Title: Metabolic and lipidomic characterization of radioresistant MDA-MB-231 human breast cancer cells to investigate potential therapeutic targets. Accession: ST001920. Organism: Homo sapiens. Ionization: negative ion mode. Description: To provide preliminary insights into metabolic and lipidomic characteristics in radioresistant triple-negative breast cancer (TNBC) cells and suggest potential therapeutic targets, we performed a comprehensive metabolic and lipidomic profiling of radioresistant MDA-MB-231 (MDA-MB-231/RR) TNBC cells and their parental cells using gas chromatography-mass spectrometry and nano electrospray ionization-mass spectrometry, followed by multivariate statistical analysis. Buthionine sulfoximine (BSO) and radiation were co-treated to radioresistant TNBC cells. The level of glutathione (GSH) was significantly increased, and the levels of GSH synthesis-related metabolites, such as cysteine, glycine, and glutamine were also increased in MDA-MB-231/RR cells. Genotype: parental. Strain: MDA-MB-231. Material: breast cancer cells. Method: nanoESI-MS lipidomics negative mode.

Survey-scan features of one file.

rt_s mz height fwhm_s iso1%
31 538.1 5.2e3 11 -
31 592.2 5.2e3 6 -
31 863.7 5.1e3 6 -
31 557.0 4.7e3 6 -
31 837.5 3.9e3 2 -
31 810.2 3.4e3 6 -
31 633.1 2.9e3 11 -
31 581.0 2.9e3 7 -
31 632.8 2.8e3 7 -
31 588.6 2.8e3 3 -
31 865.5 2.7e3 15 -
31 805.0 2.3e3 6 -
31 512.4 2.3e3 2 -
31 612.2 5.0e3 6 -
31 776.4 3.0e3 5 -
31 1063.3 2.8e3 6 -
31 577.5 2.7e3 3 -
31 909.7 2.3e3 1 -
31 808.1 5.6e3 19 -
31 889.8 3.4e3 1 65
31 558.0 3.4e3 4 -
31 626.1 3.2e3 10 48
31 818.7 3.1e3 1 -
31 1068.7 3.1e3 17 65
31 569.1 2.9e3 11 -
31 623.6 2.7e3 17 -
31 1062.7 2.4e3 10 -
31 762.5 2.4e3 1 -
32 789.3 5.3e3 7 -
32 1066.3 4.0e3 7 -
32 580.0 3.5e3 5 -
32 511.4 3.3e3 2 -
32 630.2 2.8e3 9 -
32 791.7 2.6e3 2 81
32 1069.3 2.4e3 10 -
32 1010.6 2.2e3 3 -
32 595.3 5.5e3 3 -
32 805.5 4.2e3 6 -
32 806.8 3.9e3 10 -
32 784.8 3.8e3 2 -
